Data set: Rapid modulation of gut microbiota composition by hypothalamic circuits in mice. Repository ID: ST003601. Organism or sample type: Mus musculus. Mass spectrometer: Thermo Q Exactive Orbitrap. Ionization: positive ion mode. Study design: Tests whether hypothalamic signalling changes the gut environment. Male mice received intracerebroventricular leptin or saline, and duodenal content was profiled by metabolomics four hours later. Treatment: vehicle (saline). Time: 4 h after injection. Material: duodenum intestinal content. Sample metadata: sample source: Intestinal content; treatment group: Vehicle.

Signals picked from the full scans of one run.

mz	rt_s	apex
768.5522	13	5.1e4
82.0481	16	6.7e5
83.0578	19	4.0e5
83.0812	19	1.3e5
81.0423	19	8.1e4
96.0637	23	4.2e5
95.0572	23	5.5e4
226.1647	23	4.4e4
123.9714	23	3.7e4
84.0807	26	1.8e6
88.0756	26	4.8e5
355.3396	26	3.4e4
95.0578	29	4.6e4
60.0810	33	3.7e5
400.3206	33	5.2e4
92.0368	33	5.1e4
758.5672	33	4.2e4
145.1083	33	3.7e4
105.0423	36	1.0e6
64.0160	36	9.6e5
108.0681	36	5.9e5
79.9898	36	4.7e5
60.0447	36	3.8e5
62.0603	36	3.0e5
148.9933	36	2.1e5
85.0841	36	1.0e5
440.3366	36	7.9e4
96.0574	36	5.6e4
131.0814	36	4.6e4
310.3101	36	3.8e4
212.1391	36	3.4e4
83.0578	39	4.1e5
298.2737	42	1.3e5
114.0705	42	4.1e4
122.0964	45	5.8e5
634.5400	52	1.1e6
369.3513	55	1.1e6
372.3106	55	9.6e5
355.2839	55	7.7e5
228.1957	55	3.8e5
